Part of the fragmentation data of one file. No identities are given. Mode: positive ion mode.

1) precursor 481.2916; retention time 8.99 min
Peak|mz|RA
1|355.224|274
2|481.292|1000

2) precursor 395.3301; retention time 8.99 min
Peak|mz|RA
1|69.070|506
2|395.330|1000

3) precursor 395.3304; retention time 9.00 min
Peak|mz|RA
1|69.070|560
2|395.330|1000

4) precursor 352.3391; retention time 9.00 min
Peak|mz|RA
1|352.339|1000

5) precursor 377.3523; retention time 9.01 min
Peak|mz|RA
1|377.352|1000

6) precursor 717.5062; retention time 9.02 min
Peak|mz|RA
1|355.224|163
2|385.271|83
3|463.281|299
4|717.503|1000

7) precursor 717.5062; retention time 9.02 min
Peak|mz|RA
1|355.224|181
2|385.271|107
3|463.282|302
4|717.499|1000

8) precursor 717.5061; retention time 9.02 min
Peak|mz|RA
1|355.224|151
2|385.271|74
3|463.281|279
4|717.503|1000

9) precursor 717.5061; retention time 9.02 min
Peak|mz|RA
1|355.224|189
2|385.272|110
3|463.282|287
4|717.502|1000

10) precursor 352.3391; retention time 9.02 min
Peak|mz|RA
1|59.031|139
2|61.011|106
3|73.047|166
4|75.026|271
5|77.042|223
6|91.057|314
7|93.037|422
8|105.073|131
9|329.323|1000
10|352.339|753

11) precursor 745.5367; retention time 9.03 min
Peak|mz|RA
1|325.213|125
2|355.224|241
3|413.302|111
4|463.281|454
5|745.536|1000

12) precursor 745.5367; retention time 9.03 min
Peak|mz|RA
1|325.213|198
2|355.224|253
3|413.302|128
4|463.281|460
5|745.536|1000

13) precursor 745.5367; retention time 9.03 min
Peak|mz|RA
1|325.213|207
2|355.224|274
3|413.302|154
4|463.281|435
5|745.535|1000

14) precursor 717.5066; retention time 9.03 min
Peak|mz|RA
1|355.224|215
2|385.271|116
3|463.282|352
4|717.506|1000

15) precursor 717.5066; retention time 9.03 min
Peak|mz|RA
1|355.224|193
2|385.272|88
3|463.282|375
4|717.502|1000

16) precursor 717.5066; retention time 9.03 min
Peak|mz|RA
1|325.214|439
2|355.224|132
3|463.282|320
4|717.503|1000

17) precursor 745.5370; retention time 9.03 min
Peak|mz|RA
1|325.214|135
2|355.224|227
3|413.302|92
4|463.282|484
5|745.537|1000

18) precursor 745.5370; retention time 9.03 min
Peak|mz|RA
1|325.213|182
2|355.224|256
3|413.302|147
4|463.281|396
5|745.535|1000

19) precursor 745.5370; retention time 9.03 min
Peak|mz|RA
1|325.214|198
2|355.224|269
3|413.302|132
4|463.282|479
5|745.536|1000

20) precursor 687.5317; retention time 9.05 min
Peak|mz|RA
1|433.308|52
2|687.532|1000

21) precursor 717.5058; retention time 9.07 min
Peak|mz|RA
1|355.224|230
2|385.271|121
3|463.281|420
4|717.503|1000

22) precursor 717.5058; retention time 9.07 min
Peak|mz|RA
1|325.214|230
2|355.224|207
3|385.271|102
4|463.281|394
5|717.504|1000

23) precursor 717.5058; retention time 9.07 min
Peak|mz|RA
1|355.224|218
2|385.270|119
3|463.282|356
4|717.498|1000

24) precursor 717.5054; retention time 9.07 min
Peak|mz|RA
1|355.224|190
2|385.271|95
3|463.281|365
4|717.501|1000

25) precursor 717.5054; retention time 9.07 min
Peak|mz|RA
1|355.224|219
2|385.271|138
3|463.281|344
4|717.495|1000

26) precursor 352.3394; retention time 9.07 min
Peak|mz|RA
1|59.031|162
2|61.011|110
3|73.047|160
4|75.026|259
5|77.042|212
6|91.057|316
7|93.037|438
8|105.073|142
9|329.323|1000
10|352.340|731

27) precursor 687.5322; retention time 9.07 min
Peak|mz|RA
1|433.308|35
2|687.533|1000

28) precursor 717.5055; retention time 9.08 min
Peak|mz|RA
1|355.224|234
2|385.271|153
3|463.281|357
4|717.497|1000

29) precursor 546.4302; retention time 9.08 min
Peak|mz|RA
1|546.430|1000

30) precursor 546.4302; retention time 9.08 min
Peak|mz|RA
1|150.055|1000
2|546.431|302

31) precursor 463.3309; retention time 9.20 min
Peak|mz|RA
1|463.331|1000

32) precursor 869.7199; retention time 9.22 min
Peak|mz|RA
1|869.720|1000

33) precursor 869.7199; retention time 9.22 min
Peak|mz|RA
1|67.054|15
2|69.070|23
3|81.070|22
4|83.086|18
5|95.085|19
6|97.101|12
7|121.101|12
8|615.495|19
9|869.721|1000

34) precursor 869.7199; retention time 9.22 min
Peak|mz|RA
1|869.718|1000

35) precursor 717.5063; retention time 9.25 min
Peak|mz|RA
1|325.214|22
2|355.224|257
3|385.271|120
4|463.282|473
5|717.501|1000

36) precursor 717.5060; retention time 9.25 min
Peak|mz|RA
1|355.224|231
2|385.271|129
3|463.282|341
4|717.498|1000

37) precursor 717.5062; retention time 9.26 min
Peak|mz|RA
1|325.214|57
2|355.224|223
3|385.271|107
4|463.282|459
5|717.502|1000

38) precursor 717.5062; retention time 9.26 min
Peak|mz|RA
1|325.214|501
2|355.224|174
3|463.281|294
4|717.508|1000

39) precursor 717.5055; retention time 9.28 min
Peak|mz|RA
1|325.213|36
2|355.224|241
3|385.271|104
4|463.281|423
5|717.502|1000

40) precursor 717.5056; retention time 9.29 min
Peak|mz|RA
1|325.213|264
2|355.224|728
3|385.271|479
4|463.281|1000

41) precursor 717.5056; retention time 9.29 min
Peak|mz|RA
1|325.213|303
2|355.224|236
3|385.271|117
4|463.281|419
5|717.498|1000

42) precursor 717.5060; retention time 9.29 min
Peak|mz|RA
1|325.214|20
2|355.224|261
3|385.271|130
4|463.281|439
5|717.503|1000

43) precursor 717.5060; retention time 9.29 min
Peak|mz|RA
1|325.214|585
2|355.224|215
3|385.271|141
4|463.282|379
5|717.509|1000

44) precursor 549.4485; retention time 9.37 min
Peak|mz|RA
1|549.448|1000

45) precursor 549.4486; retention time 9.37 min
Peak|mz|RA
1|549.450|1000

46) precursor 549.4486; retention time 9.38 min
Peak|mz|RA
1|549.449|1000

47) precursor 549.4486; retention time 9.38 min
Peak|mz|RA
1|549.449|1000

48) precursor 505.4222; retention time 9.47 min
Peak|mz|RA
1|505.348|930
2|505.423|1000

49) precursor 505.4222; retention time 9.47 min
Peak|mz|RA
1|505.423|1000

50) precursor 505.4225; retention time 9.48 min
Peak|mz|RA
1|505.348|861
2|505.423|1000

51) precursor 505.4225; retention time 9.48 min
Peak|mz|RA
1|505.422|1000

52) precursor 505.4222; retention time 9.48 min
Peak|mz|RA
1|505.422|1000

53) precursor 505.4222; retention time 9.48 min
Peak|mz|RA
1|505.348|1000
2|505.423|928

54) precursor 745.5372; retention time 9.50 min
Peak|mz|RA
1|325.214|188
2|355.224|622
3|413.302|309
4|463.282|1000

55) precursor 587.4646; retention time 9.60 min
Peak|mz|RA
1|587.368|1000
2|587.464|787

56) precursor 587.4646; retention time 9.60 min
Peak|mz|RA
1|587.379|38
2|587.465|1000

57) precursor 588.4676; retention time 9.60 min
Peak|mz|RA
1|588.371|1000
2|588.467|842

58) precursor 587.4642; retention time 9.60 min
Peak|mz|RA
1|587.464|1000

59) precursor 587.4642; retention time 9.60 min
Peak|mz|RA
1|587.369|1000
2|587.464|950

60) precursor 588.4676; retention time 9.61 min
Peak|mz|RA
1|588.371|1000
2|588.467|971

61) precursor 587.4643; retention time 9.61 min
Peak|mz|RA
1|587.369|983
2|587.465|1000

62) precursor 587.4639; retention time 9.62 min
Peak|mz|RA
1|587.366|801
2|587.462|1000

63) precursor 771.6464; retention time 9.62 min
Peak|mz|RA
1|771.647|1000

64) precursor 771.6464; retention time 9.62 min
Peak|mz|RA
1|771.630|1000

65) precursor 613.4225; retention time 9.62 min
Peak|mz|RA
1|613.423|1000

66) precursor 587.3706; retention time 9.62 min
Peak|mz|RA
1|311.258|48
2|587.371|1000

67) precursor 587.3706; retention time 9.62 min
Peak|mz|RA
1|587.368|1000
2|587.464|833

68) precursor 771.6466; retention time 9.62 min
Peak|mz|RA
1|109.101|1000

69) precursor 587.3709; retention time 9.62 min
Peak|mz|RA
1|311.257|42
2|587.371|1000

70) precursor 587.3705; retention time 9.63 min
Peak|mz|RA
1|311.257|39
2|587.370|1000

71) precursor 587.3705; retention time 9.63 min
Peak|mz|RA
1|587.368|1000
2|587.464|721

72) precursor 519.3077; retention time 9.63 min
Peak|mz|RA
1|519.307|1000
2|519.438|484

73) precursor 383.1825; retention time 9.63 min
Peak|mz|RA
1|315.120|427
2|316.123|70
3|383.183|1000

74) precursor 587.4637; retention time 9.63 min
Peak|mz|RA
1|587.367|1000
2|587.463|768

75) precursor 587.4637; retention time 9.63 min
Peak|mz|RA
1|587.377|49
2|587.464|1000

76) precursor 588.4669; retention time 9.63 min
Peak|mz|RA
1|588.371|554
2|588.467|1000

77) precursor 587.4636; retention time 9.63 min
Peak|mz|RA
1|587.368|507
2|587.463|1000

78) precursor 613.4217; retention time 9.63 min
Peak|mz|RA
1|613.422|1000

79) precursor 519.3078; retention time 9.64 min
Peak|mz|RA
1|519.306|1000
2|519.437|541

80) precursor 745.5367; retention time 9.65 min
Peak|mz|RA
1|325.214|508
2|355.224|516
3|413.302|242
4|463.282|1000

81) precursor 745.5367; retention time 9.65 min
Peak|mz|RA
1|325.213|632
2|355.224|99
3|463.281|295
4|745.541|1000

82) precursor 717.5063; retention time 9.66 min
Peak|mz|RA
1|355.224|159
2|385.271|44
3|463.282|427
4|717.498|1000

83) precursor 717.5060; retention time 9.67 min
Peak|mz|RA
1|355.224|137
2|385.271|40
3|463.281|377
4|717.497|1000

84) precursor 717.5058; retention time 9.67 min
Peak|mz|RA
1|355.224|178
2|385.270|43
3|463.281|457
4|717.497|1000

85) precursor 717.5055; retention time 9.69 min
Peak|mz|RA
1|355.224|373
2|385.271|93
3|463.281|1000

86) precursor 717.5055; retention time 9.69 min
Peak|mz|RA
1|355.224|336
2|385.271|218
3|463.281|422
4|717.508|1000

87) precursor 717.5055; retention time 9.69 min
Peak|mz|RA
1|355.224|170
2|385.271|36
3|463.281|455
4|717.497|1000

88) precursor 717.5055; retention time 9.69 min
Peak|mz|RA
1|355.224|289
2|385.271|180
3|463.281|372
4|717.510|1000

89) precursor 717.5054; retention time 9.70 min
Peak|mz|RA
1|355.224|368
2|385.271|86
3|463.281|1000

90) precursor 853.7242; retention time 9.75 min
Peak|mz|RA
1|853.724|1000

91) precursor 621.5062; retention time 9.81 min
Peak|mz|RA
1|449.302|48
2|621.515|1000

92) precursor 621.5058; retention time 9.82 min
Peak|mz|RA
1|621.506|1000

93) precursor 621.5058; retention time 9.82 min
Peak|mz|RA
1|621.508|1000

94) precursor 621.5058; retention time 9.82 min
Peak|mz|RA
1|449.303|34
2|621.513|1000

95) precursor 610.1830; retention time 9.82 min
Peak|mz|RA
1|610.183|1000

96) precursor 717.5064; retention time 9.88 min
Peak|mz|RA
1|325.214|140
2|355.224|232
3|385.271|115
4|463.282|475
5|717.498|1000

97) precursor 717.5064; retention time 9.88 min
Peak|mz|RA
1|325.214|250
2|355.224|150
3|385.271|47
4|463.282|368
5|717.498|1000

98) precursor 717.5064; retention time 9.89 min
Peak|mz|RA
1|325.214|217
2|355.224|180
3|385.271|54
4|463.282|458
5|717.500|1000

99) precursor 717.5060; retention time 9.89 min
Peak|mz|RA
1|325.214|249
2|355.224|177
3|385.271|49
4|463.282|453
5|717.499|1000

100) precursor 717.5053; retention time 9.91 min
Peak|mz|RA
1|325.213|147
2|355.224|280
3|385.271|141
4|463.281|517
5|717.502|1000
